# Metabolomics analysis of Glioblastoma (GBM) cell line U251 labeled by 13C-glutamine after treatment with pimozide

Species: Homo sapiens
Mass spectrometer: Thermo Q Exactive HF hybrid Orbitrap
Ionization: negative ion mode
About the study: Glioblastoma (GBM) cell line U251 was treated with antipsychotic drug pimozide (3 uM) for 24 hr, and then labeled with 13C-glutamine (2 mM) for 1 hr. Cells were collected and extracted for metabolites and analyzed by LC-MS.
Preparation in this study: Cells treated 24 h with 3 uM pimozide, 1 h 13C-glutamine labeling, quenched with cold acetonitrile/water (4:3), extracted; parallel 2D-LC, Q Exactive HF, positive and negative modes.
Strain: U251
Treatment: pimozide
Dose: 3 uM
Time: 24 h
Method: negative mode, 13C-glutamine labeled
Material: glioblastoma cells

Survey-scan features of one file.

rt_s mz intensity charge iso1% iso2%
92 252.974 4.9e5 - - -
92 350.989 4.4e5 - - -
92 195.980 4.2e5 - - -
92 559.939 4.2e5 - - -
92 256.987 4.2e5 - - -
92 218.965 3.9e5 - - -
92 252.945 3.8e5 - - -
92 192.979 3.5e5 - - -
92 254.942 2.6e5 - - -
92 272.910 2.4e5 - - -
92 319.026 2.4e5 - - -
92 232.942 1.8e5 - - -
92 225.994 1.8e5 - - -
92 699.967 1.7e5 - - -
92 255.983 1.7e5 - - -
92 226.997 4.9e5 - - -
92 214.951 4.2e5 - - -
92 250.928 2.5e5 - - -
92 346.976 1.7e5 - - -
92 318.023 1.7e5 - - -
92 204.012 3.0e5 - - -
92 248.931 4.0e5 - - -
92 276.924 2.1e5 - - -
92 336.995 2.0e5 - - -
93 540.441 2.3e5 - - -
93 270.913 4.3e5 - - -
93 274.927 3.9e5 - - -
93 304.061 1.7e5 - - -
93 460.079 2.1e5 - - -
93 230.010 2.0e5 - - -
93 219.981 3.6e5 - - -
93 268.800 2.4e5 - - -
93 162.023 1.3e6 - - -
93 456.066 2.5e5 - - -
93 439.958 2.1e5 - - -
93 478.047 1.8e5 - - -
93 266.804 1.8e5 - - -
94 437.961 3.8e5 - - -
94 390.031 8.1e5 1 14 -
94 420.020 2.6e5 - - -
94 204.087 2.4e5 - - -
94 495.982 2.3e5 - - -
94 582.026 2.0e5 - - -
94 358.021 1.9e5 - - -
94 173.009 5.2e5 - - -
94 486.979 2.9e5 - - -
94 177.022 2.7e5 - - -
94 749.074 2.2e5 - - -
94 111.009 1.7e5 - - -
94 173.057 1.7e5 - - -
94 545.979 6.1e5 - - -
94 498.978 1.8e5 - - -
95 567.963 3.0e5 - - -
95 875.035 2.1e5 - - -
95 494.009 1.4e6 1 16 -
95 505.955 1.1e6 - - -
95 515.990 8.4e5 1 15 -
95 499.954 4.5e5 - - -
95 853.054 4.1e5 1 17 -
95 463.977 3.6e5 - - -
95 501.953 2.0e5 - - -
95 88.988 2.0e5 - - -
95 238.094 8.6e5 - - -
95 507.957 8.4e5 1 18 -
95 563.918 5.1e5 1 11 54
95 521.937 4.9e5 1 20 34
95 233.077 4.6e5 - - -
95 157.025 4.0e5 - - -
95 573.949 1.9e5 - - -
95 309.101 1.7e5 - - -
95 103.750 1.7e5 - - -
95 127.001 3.3e5 - - -
95 211.001 2.5e5 - - -
95 158.046 1.9e5 - - -
95 161.039 3.0e5 - - -
95 131.036 4.0e5 - - -
95 136.043 2.1e5 - - -
95 217.029 2.1e5 - - -
96 126.020 1.4e6 1 6 -
96 149.047 9.5e5 - - -
96 134.009 2.2e5 - - -
96 178.073 3.6e5 - - -
96 201.989 2.5e5 - - -
96 180.041 2.7e5 - - -
96 304.114 1.1e6 1 14 -
96 318.094 4.2e5 1 19 -
96 309.131 3.2e5 - - -
96 268.800 3.0e5 - - -
96 210.842 2.7e5 - - -
96 238.931 2.6e5 - - -
96 212.887 2.5e5 - - -
96 230.114 2.4e5 - - -
96 171.077 2.4e5 - - -
96 154.919 2.2e5 - - -
96 326.096 2.1e5 - - -
96 231.003 2.1e5 - - -
96 266.803 2.0e5 - - -
96 208.845 1.9e5 - - -
96 128.959 6.3e5 - - -
96 158.847 4.7e5 - - -
